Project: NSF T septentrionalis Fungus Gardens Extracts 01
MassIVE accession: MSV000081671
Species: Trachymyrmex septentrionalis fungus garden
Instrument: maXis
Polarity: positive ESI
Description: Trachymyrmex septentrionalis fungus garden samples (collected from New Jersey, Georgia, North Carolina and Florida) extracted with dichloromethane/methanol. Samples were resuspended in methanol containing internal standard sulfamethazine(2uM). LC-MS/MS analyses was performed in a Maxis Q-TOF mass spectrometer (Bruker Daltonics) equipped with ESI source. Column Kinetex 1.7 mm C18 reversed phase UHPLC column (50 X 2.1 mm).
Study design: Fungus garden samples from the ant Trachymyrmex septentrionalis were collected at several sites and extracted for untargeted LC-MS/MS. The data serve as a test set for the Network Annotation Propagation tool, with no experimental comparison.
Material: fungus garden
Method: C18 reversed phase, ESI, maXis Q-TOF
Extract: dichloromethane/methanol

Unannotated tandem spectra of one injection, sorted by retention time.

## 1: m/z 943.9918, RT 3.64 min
262.8850 = 10
263.1578 = 8
285.2175 = 8
390.8131 = 7
442.4819 = 8
507.5197 = 11
622.4049 = 7
648.8763 = 7
700.8965 = 7
943.9927 = 100

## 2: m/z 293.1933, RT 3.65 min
207.1391 = 15
212.1046 = 20
228.1341 = 14
230.1071 = 100
231.1043 = 17
242.9309 = 16
243.1423 = 13
248.1105 = 49
257.1148 = 23
271.1611 = 17

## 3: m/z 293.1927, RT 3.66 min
184.1155 = 35
185.1338 = 19
207.1297 = 20
212.0938 = 78
230.1045 = 100
231.1113 = 33
239.1087 = 31
248.1159 = 40
257.1183 = 26
266.0838 = 23

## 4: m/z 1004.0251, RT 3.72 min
205.0712 = 12
399.2281 = 10
448.8909 = 10
510.5054 = 15
666.8946 = 12
668.8264 = 14
742.8358 = 10
943.9891 = 100
944.9839 = 11
945.9832 = 16

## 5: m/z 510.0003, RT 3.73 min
204.0281 = 79
291.6964 = 64
339.1151 = 70
351.0037 = 75
392.9733 = 66
395.9841 = 61
397.9373 = 81
404.4852 = 100
434.9841 = 69
442.4733 = 77

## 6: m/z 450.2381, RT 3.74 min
195.9265 = 5
248.9111 = 4
249.0251 = 4
264.8789 = 4
276.1158 = 4
405.2189 = 5
406.2207 = 5
422.2488 = 10
448.2662 = 5
450.2381 = 100

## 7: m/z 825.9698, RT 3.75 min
309.9607 = 15
317.1765 = 15
452.4846 = 13
605.1513 = 13
633.8494 = 13
643.9554 = 16
657.9069 = 12
822.0198 = 20
823.0217 = 14
825.9633 = 100

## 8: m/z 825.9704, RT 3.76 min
295.0979 = 12
416.1468 = 14
538.2458 = 13
616.8028 = 11
639.1779 = 12
645.9079 = 13
647.2169 = 12
726.9316 = 12
759.4326 = 18
825.9614 = 100

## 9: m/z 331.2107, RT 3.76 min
192.9447 = 10
228.1276 = 8
249.1198 = 9
271.1575 = 10
272.2300 = 8
274.1725 = 14
295.1941 = 9
296.1907 = 9
329.1957 = 19
331.2083 = 100

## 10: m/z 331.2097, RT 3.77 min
197.0904 = 10
212.8682 = 8
240.9315 = 10
258.9729 = 12
288.9537 = 12
294.1762 = 8
313.1587 = 9
327.0919 = 7
331.2067 = 100

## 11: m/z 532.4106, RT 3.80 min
208.1030 = 14
280.8989 = 15
302.2484 = 19
304.1464 = 14
347.3059 = 67
349.8983 = 13
487.3569 = 90
488.3596 = 21
489.3727 = 14
532.4150 = 100

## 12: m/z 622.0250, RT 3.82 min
177.1307 = 19
194.0225 = 17
353.9546 = 17
427.0845 = 15
442.4790 = 21
477.9871 = 30
552.3115 = 28
558.0011 = 14
561.2258 = 13
622.0321 = 100

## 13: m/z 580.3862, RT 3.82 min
261.0333 = 11
313.9300 = 11
336.1141 = 9
431.2205 = 9
460.9122 = 9
487.3541 = 100
487.4430 = 11
488.3623 = 19
489.3921 = 11
542.9642 = 10

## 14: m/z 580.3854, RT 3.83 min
312.9533 = 15
337.1463 = 11
346.6748 = 12
388.9490 = 13
401.2151 = 18
432.0373 = 13
487.3548 = 100
488.3460 = 41
500.9056 = 13
544.9627 = 18

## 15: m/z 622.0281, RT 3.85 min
302.9089 = 14
315.0418 = 16
401.2243 = 16
443.0215 = 17
449.9802 = 19
450.0262 = 19
464.9954 = 15
494.8885 = 14
540.0089 = 21
622.0271 = 100

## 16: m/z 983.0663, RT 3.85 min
366.7360 = 17
379.9418 = 16
448.9533 = 16
453.9730 = 19
535.0817 = 17
568.5400 = 14
729.0563 = 18
779.9811 = 15
922.0284 = 100
923.0008 = 17

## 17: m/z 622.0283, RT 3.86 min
213.1572 = 9
297.0375 = 10
332.9553 = 7
398.8673 = 10
415.9731 = 11
455.9762 = 8
457.9735 = 9
481.9757 = 11
540.0092 = 12
622.0261 = 100

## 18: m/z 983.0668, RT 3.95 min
249.0717 = 17
347.9085 = 15
362.9151 = 17
494.2592 = 17
582.9949 = 15
694.3400 = 23
835.8250 = 18
837.1616 = 17
922.0007 = 100
923.0128 = 19

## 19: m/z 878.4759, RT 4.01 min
346.9352 = 19
385.2202 = 100
386.2198 = 18
494.2931 = 16
549.0655 = 15
660.7859 = 14
695.6125 = 12
699.0461 = 12
740.8289 = 18
808.0826 = 12

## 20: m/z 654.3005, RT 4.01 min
408.9190 = 15
415.6844 = 20
417.2188 = 100
418.2152 = 39
474.2358 = 22
501.0275 = 15
521.8109 = 15
571.6884 = 19
640.8146 = 17
654.2982 = 15

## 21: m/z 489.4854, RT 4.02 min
214.0406 = 14
302.1500 = 11
305.0454 = 13
370.9826 = 11
419.2299 = 42
423.1781 = 25
433.2119 = 100
435.2313 = 12
464.2571 = 48
476.2572 = 86

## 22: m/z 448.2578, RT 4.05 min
188.1557 = 19
233.9642 = 16
234.0782 = 19
257.2281 = 15
259.8084 = 19
278.1843 = 15
387.2392 = 77
389.8213 = 16
405.2513 = 31
448.2589 = 100

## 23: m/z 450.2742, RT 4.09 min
187.1303 = 4
213.0773 = 5
253.0419 = 5
265.0231 = 5
336.8566 = 5
389.2475 = 6
405.2525 = 5
422.2814 = 16
448.2621 = 32
450.2720 = 100

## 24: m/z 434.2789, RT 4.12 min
196.1031 = 6
242.9364 = 5
291.1838 = 5
331.2125 = 6
363.2295 = 5
376.2384 = 21
378.8864 = 4
389.2605 = 6
432.2177 = 5
434.2797 = 100

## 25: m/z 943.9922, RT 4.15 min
217.1025 = 6
442.4741 = 5
498.4881 = 5
565.9612 = 7
584.8492 = 5
601.7888 = 5
657.9775 = 7
902.0016 = 10
922.0167 = 6
943.9920 = 100

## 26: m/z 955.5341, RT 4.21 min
450.2742 = 14
451.2742 = 5
478.2689 = 100
478.4477 = 3
479.2730 = 29
480.2791 = 2
879.1404 = 3
922.0192 = 4

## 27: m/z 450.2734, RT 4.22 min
265.0671 = 9
298.9685 = 12
403.2325 = 9
405.2583 = 9
419.2357 = 32
432.2646 = 13
447.2499 = 19
447.4324 = 11
448.2547 = 51
450.2723 = 100

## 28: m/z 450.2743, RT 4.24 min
177.1029 = 6
277.9708 = 5
341.2729 = 5
405.2605 = 13
417.2133 = 7
419.2300 = 9
422.2776 = 22
447.2494 = 5
448.2538 = 12
450.2762 = 100

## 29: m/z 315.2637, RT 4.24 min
213.8831 = 6
236.2061 = 9
240.7830 = 9
254.2112 = 100
255.2235 = 18
263.1134 = 8
313.2075 = 19

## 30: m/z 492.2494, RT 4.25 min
416.2098 = 17
417.2197 = 57
418.2148 = 23
419.2295 = 28
433.2100 = 29
434.2178 = 14
435.2274 = 100
436.2306 = 27
448.2596 = 11
492.2477 = 20

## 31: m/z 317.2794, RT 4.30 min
199.1500 = 10
216.9039 = 10
238.2172 = 100
239.1191 = 14
239.2228 = 39
240.8780 = 16
256.2295 = 69
257.2271 = 21
259.0405 = 9
268.9148 = 7

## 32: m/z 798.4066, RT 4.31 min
183.0788 = 20
286.1442 = 100
388.7087 = 18
472.2440 = 25
542.2932 = 19
555.9920 = 16
560.2983 = 80
560.3510 = 21
561.3055 = 78
722.3545 = 24

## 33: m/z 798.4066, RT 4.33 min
251.1776 = 9
271.9350 = 9
286.1402 = 25
387.1164 = 12
472.2580 = 14
560.2959 = 100
561.3077 = 12
602.3039 = 15
618.3384 = 9
744.3752 = 11

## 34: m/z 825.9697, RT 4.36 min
394.7257 = 14
415.2823 = 14
563.4481 = 20
587.7733 = 14
622.8267 = 17
625.2785 = 15
656.8819 = 16
670.7419 = 17
822.0558 = 15
825.9789 = 100

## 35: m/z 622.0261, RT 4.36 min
239.1641 = 18
252.8437 = 23
317.0825 = 15
317.1813 = 21
352.9218 = 17
360.0362 = 20
405.0938 = 16
540.0156 = 30
569.9428 = 16
622.0219 = 100

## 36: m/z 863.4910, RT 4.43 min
303.1564 = 100
304.1595 = 17
305.1628 = 3
321.1663 = 82
322.1689 = 14
323.1700 = 3

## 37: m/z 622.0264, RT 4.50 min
307.0110 = 15
321.0660 = 18
329.1308 = 17
351.1370 = 19
375.0087 = 20
408.8181 = 15
503.1384 = 21
511.9607 = 22
588.8643 = 17
622.0300 = 100

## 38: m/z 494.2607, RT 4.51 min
214.0858 = 31
255.0159 = 12
405.2167 = 13
417.2150 = 100
418.2255 = 99
419.2335 = 42
420.2369 = 20
476.2556 = 37
477.2611 = 26
494.2620 = 100

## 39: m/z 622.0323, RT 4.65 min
299.1394 = 15
319.0908 = 12
396.0235 = 16
398.2668 = 12
439.0158 = 11
494.2673 = 15
536.1838 = 13
540.0141 = 18
566.7867 = 12
622.0280 = 100

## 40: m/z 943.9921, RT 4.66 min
424.4848 = 4
498.4955 = 10
512.7955 = 5
616.6897 = 4
657.0964 = 4
692.8934 = 4
731.1785 = 4
813.8635 = 4
901.9787 = 5
943.9927 = 100

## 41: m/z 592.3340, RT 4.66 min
276.9220 = 19
364.1992 = 16
372.0916 = 16
417.2198 = 16
476.2519 = 100
477.2548 = 46
478.2767 = 25
530.9964 = 17
577.1697 = 18
592.3364 = 78

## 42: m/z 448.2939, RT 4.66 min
178.1128 = 10
266.1078 = 10
357.0230 = 11
386.2330 = 11
407.1376 = 11
416.2667 = 11
418.2815 = 17
420.3466 = 9
446.2457 = 27
448.2971 = 100

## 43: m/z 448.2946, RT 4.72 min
177.0883 = 32
207.0946 = 17
237.0819 = 11
243.0115 = 9
260.1059 = 9
351.0519 = 9
389.2556 = 16
418.2546 = 10
425.1221 = 9
448.2948 = 100

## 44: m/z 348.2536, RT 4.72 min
219.1720 = 100
236.2029 = 12
269.1853 = 11
318.1990 = 11
320.1744 = 6
331.2091 = 9

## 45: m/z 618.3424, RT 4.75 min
184.1154 = 9
228.0997 = 11
286.1429 = 100
287.1497 = 21
426.2461 = 11
472.2453 = 15
496.2939 = 9
502.3036 = 8
542.2984 = 17
618.3502 = 15

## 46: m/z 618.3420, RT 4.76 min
212.1029 = 11
268.1408 = 9
286.1418 = 100
287.1452 = 22
408.2269 = 9
426.2438 = 28
472.2444 = 11
496.2841 = 13
542.2908 = 10
618.3364 = 16

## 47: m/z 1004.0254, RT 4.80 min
189.0474 = 12
298.7647 = 11
422.9137 = 15
442.3451 = 14
446.2166 = 13
451.5098 = 12
685.8729 = 12
780.9164 = 16
876.0630 = 14
943.9922 = 100

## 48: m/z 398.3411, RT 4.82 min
261.0207 = 10
263.9870 = 12
267.1179 = 14
299.0365 = 7
308.1446 = 12
326.0030 = 9
329.2213 = 9
351.1650 = 9
394.3010 = 7
398.3427 = 100

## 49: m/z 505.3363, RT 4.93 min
250.9156 = 13
285.0516 = 13
314.9719 = 11
329.9736 = 14
330.0753 = 16
380.1226 = 12
383.1319 = 14
475.2239 = 14
496.7982 = 12
505.3307 = 100

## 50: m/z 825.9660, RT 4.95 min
210.8469 = 16
263.0527 = 11
286.9745 = 11
305.1054 = 10
405.3678 = 10
588.6920 = 10
594.2269 = 10
710.9591 = 12
746.8383 = 13
825.9677 = 100

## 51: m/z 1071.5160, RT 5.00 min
432.8432 = 10
508.0283 = 11
526.2754 = 14
547.2529 = 100
548.2614 = 40
703.4177 = 11
856.0489 = 12
888.8395 = 11
901.9746 = 10
995.9170 = 10

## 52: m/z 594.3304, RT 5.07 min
204.1015 = 70
205.1058 = 27
219.1458 = 67
247.1401 = 100
251.1231 = 34
348.1969 = 32
351.1637 = 28
368.1971 = 33
379.1695 = 31
396.1911 = 37

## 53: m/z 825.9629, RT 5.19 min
417.2084 = 16
425.1594 = 23
465.7054 = 20
520.8049 = 14
573.0615 = 20
689.1255 = 16
730.5389 = 15
801.0154 = 18
822.0238 = 35
825.9645 = 100

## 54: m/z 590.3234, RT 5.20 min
174.1301 = 13
219.1516 = 12
345.2021 = 11
417.2168 = 100
418.2299 = 12
419.2264 = 16
470.9735 = 11
474.2328 = 23
476.2563 = 12
533.3062 = 10

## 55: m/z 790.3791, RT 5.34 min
249.1164 = 3
267.1227 = 42
268.1285 = 5
281.1011 = 2
286.0934 = 3
387.1790 = 100
388.1823 = 18
389.1819 = 5
404.2061 = 5
409.1606 = 68

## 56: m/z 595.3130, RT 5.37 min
204.1004 = 56
205.1031 = 22
219.1515 = 24
222.1110 = 69
247.1433 = 36
321.1776 = 44
349.1762 = 27
351.1682 = 100
352.1703 = 23
379.1641 = 67

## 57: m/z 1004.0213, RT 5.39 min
339.2350 = 16
369.9709 = 14
403.7984 = 13
487.7189 = 15
573.0620 = 13
736.9604 = 23
891.0760 = 14
943.9780 = 100
944.0385 = 16
944.6207 = 13

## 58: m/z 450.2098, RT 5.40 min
188.1424 = 10
251.1791 = 11
266.0415 = 14
330.1700 = 17
337.0221 = 11
341.2324 = 11
368.1742 = 10
371.0155 = 13
390.1866 = 100
415.0863 = 13

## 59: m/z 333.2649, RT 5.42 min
192.9121 = 16
202.1122 = 19
219.1073 = 10
238.2067 = 17
240.2301 = 100
259.0926 = 16
279.2236 = 11
295.1878 = 11
312.9309 = 15
331.2144 = 30

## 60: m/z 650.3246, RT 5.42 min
238.1175 = 17
258.9876 = 9
274.0983 = 20
353.1256 = 9
404.1759 = 10
411.0577 = 9
437.2437 = 10
523.2780 = 9
592.2844 = 11
650.3234 = 100

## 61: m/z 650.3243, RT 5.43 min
252.1348 = 9
265.1826 = 7
274.1003 = 10
290.1592 = 9
316.1281 = 9
417.2150 = 8
528.3079 = 8
574.2724 = 7
592.2817 = 9
650.3255 = 100

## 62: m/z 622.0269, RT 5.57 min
208.1115 = 12
391.1856 = 11
417.2139 = 23
468.9159 = 15
474.2357 = 12
541.2802 = 15
562.2320 = 11
587.2021 = 13
588.2109 = 13
622.0278 = 100

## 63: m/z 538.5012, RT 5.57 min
202.1041 = 29
216.1363 = 23
236.1489 = 29
247.1527 = 29
261.1627 = 23
283.1446 = 33
311.1393 = 100
312.1490 = 19
376.1870 = 18
482.2077 = 25

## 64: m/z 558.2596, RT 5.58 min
225.0430 = 6
282.1130 = 11
323.1371 = 7
373.9287 = 7
417.2196 = 46
418.2221 = 7
499.2256 = 10
501.2404 = 13
502.2405 = 26
558.2564 = 100

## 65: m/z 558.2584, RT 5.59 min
174.1232 = 10
300.0914 = 5
414.1915 = 9
417.2173 = 39
418.2194 = 15
499.2132 = 4
501.2419 = 14
502.2388 = 8
503.1951 = 5
558.2617 = 100

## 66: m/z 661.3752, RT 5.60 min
177.0885 = 63
207.0987 = 100
208.1057 = 20
253.1367 = 13
260.9971 = 15
283.1519 = 77
294.1594 = 12
339.1264 = 15
502.9295 = 12
605.0497 = 14

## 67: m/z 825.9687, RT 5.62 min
214.9042 = 20
271.1577 = 17
410.9688 = 23
486.8863 = 15
593.1621 = 18
615.7031 = 15
681.6365 = 16
710.9589 = 17
823.0233 = 26
825.9691 = 100

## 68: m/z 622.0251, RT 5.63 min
185.1327 = 24
249.1219 = 18
297.9624 = 19
310.0387 = 25
339.2148 = 17
384.0618 = 20
415.9807 = 24
477.0310 = 18
551.1733 = 16
622.0286 = 100

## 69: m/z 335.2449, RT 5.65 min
204.0097 = 4
204.8974 = 7
220.1651 = 5
221.1091 = 5
232.1135 = 6
274.1922 = 100
275.1959 = 24
276.0294 = 7
276.1865 = 23
319.0079 = 5

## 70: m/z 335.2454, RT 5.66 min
190.1581 = 8
203.1035 = 8
210.1825 = 8
229.1082 = 7
257.0504 = 10
274.1372 = 9
274.1925 = 100
275.1980 = 15
276.1900 = 30
295.0964 = 7

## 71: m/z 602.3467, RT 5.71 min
172.1268 = 21
173.0855 = 23
185.1258 = 23
203.1449 = 19
270.1534 = 100
271.1505 = 23
370.7974 = 20
476.2663 = 21
565.0892 = 23
602.3408 = 33

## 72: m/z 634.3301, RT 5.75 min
236.1403 = 9
286.1000 = 10
310.1782 = 13
326.1767 = 8
344.1396 = 100
345.1416 = 28
346.1371 = 46
452.2568 = 11
522.3071 = 16
580.3445 = 7

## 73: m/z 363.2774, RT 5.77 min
195.8298 = 9
209.1864 = 16
241.1942 = 12
265.1083 = 9
266.2479 = 100
267.2546 = 17
269.1108 = 11
282.9112 = 10
318.2820 = 9
341.2393 = 9

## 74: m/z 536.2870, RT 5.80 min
219.1492 = 100
245.0897 = 19
247.1406 = 59
302.1608 = 14
310.1524 = 23
311.1613 = 14
321.1245 = 12
321.2018 = 13
418.2104 = 16
437.2267 = 31

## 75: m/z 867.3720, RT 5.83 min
326.9701 = 3
437.1937 = 10
453.1679 = 100
454.1721 = 15
455.1722 = 14
582.4804 = 3
643.3578 = 4
736.2059 = 4
739.0262 = 3
808.3287 = 3

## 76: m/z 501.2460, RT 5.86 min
257.1200 = 17
261.1696 = 20
321.0767 = 14
365.9132 = 19
368.8766 = 19
377.9106 = 16
405.0354 = 16
484.3285 = 14
489.9202 = 16
501.2413 = 100

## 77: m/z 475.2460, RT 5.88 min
244.0954 = 49
325.1907 = 100
325.6902 = 59
326.1964 = 16
331.1904 = 16
331.6950 = 19
417.2133 = 18
433.2420 = 17
446.7347 = 39
447.2333 = 27

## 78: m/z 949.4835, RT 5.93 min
417.2158 = 22
474.2372 = 8
862.4476 = 25
890.4444 = 19
921.4891 = 92
922.4901 = 53
923.5043 = 15
924.5134 = 10
947.4686 = 32
949.4875 = 100

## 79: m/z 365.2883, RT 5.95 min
183.1204 = 19
202.1071 = 29
207.0957 = 17
211.0280 = 15
253.1367 = 17
266.2454 = 100
267.2467 = 19
284.2931 = 17
302.2202 = 38
363.2668 = 17

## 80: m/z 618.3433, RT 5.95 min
240.0978 = 44
241.1767 = 17
283.0247 = 21
340.3765 = 17
472.2500 = 100
475.2116 = 17
512.2843 = 50
513.2820 = 42
588.2404 = 26
618.3485 = 57

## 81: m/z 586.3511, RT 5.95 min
210.1260 = 14
238.1219 = 91
296.1628 = 100
297.1656 = 20
440.2632 = 20
510.3111 = 13
528.3104 = 78
529.3123 = 26
530.3156 = 14
570.3165 = 34

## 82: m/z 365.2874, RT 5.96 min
199.9678 = 11
200.1238 = 8
224.0832 = 8
224.9431 = 12
242.9725 = 11
266.2475 = 100
267.2563 = 17
284.2882 = 17
302.2291 = 13
347.1544 = 8

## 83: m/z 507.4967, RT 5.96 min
197.0941 = 40
203.0277 = 38
225.0850 = 40
275.1280 = 39
424.4669 = 44
425.2311 = 38
433.9472 = 49
440.2542 = 100
446.7330 = 49
495.2740 = 46

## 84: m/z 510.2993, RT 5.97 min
220.1091 = 4
407.2237 = 9
408.2257 = 4
425.2334 = 9
440.2583 = 41
441.2624 = 11
442.2581 = 3
495.2748 = 24
496.2779 = 10
510.2992 = 100

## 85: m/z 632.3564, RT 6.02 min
235.1208 = 19
298.1377 = 20
300.2902 = 19
337.1054 = 27
363.1796 = 20
439.2278 = 26
448.2450 = 22
455.1817 = 31
543.0166 = 22
632.3475 = 100

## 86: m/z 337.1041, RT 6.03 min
166.1218 = 10
177.0036 = 12
256.2641 = 14
257.2653 = 12
300.0560 = 12
316.9966 = 8
329.2215 = 4
334.8886 = 11
337.1020 = 100

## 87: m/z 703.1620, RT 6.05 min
266.1914 = 15
285.0601 = 10
337.1024 = 7
389.0468 = 41
390.0476 = 21
391.0431 = 27
407.0591 = 100
408.0598 = 36
409.0547 = 47
457.2360 = 9

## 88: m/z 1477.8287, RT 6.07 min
346.2131 = 9
394.2113 = 10
465.2850 = 15
466.2891 = 5
493.2804 = 100
494.2821 = 33
495.2870 = 5

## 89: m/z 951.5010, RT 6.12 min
477.2584 = 8
643.1229 = 6
865.4781 = 8
892.5103 = 6
921.4879 = 22
922.4869 = 12
923.5024 = 56
924.5106 = 22
925.5097 = 11
951.5012 = 100

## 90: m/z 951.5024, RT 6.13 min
476.2484 = 16
862.4735 = 9
890.4460 = 16
921.4892 = 100
922.4901 = 73
923.5017 = 57
924.5007 = 28
925.5126 = 9
949.4871 = 31
951.5004 = 68

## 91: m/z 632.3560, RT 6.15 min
250.1204 = 18
342.1701 = 35
343.1759 = 15
344.1748 = 13
436.2208 = 20
512.2798 = 22
582.3221 = 37
600.3255 = 21
601.3220 = 18
632.3536 = 100

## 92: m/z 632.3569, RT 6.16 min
250.1261 = 45
340.1937 = 44
522.3013 = 45
540.3112 = 86
541.3060 = 41
542.3160 = 38
554.3207 = 42
583.3289 = 30
598.3564 = 52
632.3585 = 100

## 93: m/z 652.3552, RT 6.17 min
286.1144 = 4
319.6783 = 4
384.8227 = 4
405.3932 = 4
555.3297 = 4
576.3125 = 6
594.3122 = 20
595.3186 = 11
634.3506 = 5
652.3588 = 100

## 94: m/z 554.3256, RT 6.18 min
173.1337 = 8
323.1688 = 9
454.2769 = 12
455.1991 = 10
484.2871 = 38
524.3116 = 36
525.3117 = 18
539.2992 = 14
540.3226 = 10
554.3284 = 100

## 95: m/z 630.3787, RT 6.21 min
232.1166 = 26
250.1228 = 53
290.1523 = 27
308.1649 = 32
340.1900 = 68
522.3046 = 25
540.3119 = 100
572.3335 = 22
573.3419 = 24
614.3484 = 42

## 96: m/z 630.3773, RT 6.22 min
232.1145 = 30
248.1407 = 21
250.1227 = 57
251.1266 = 17
308.1639 = 42
340.1918 = 48
540.3112 = 100
541.3065 = 23
572.3431 = 19
614.3444 = 25

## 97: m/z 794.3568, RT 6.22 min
332.9934 = 10
341.1505 = 10
352.2237 = 9
603.5425 = 8
614.2984 = 10
674.3065 = 9
734.3334 = 53
735.3353 = 25
736.3722 = 12
794.3521 = 100

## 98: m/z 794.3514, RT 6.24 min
352.2268 = 21
451.2204 = 17
674.2980 = 16
679.3016 = 16
679.4052 = 16
697.1315 = 20
717.1774 = 18
734.3457 = 50
735.3413 = 30
794.3536 = 100

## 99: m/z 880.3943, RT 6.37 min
226.2237 = 11
476.0928 = 10
528.2399 = 14
573.4858 = 10
576.4809 = 11
760.3480 = 10
820.3718 = 27
833.2438 = 11
842.0172 = 10
880.3873 = 100

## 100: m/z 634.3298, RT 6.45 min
357.1800 = 13
360.1284 = 17
464.2885 = 14
544.2892 = 20
562.3225 = 13
570.3044 = 16
585.3342 = 16
631.3683 = 52
632.3746 = 14
634.3319 = 100
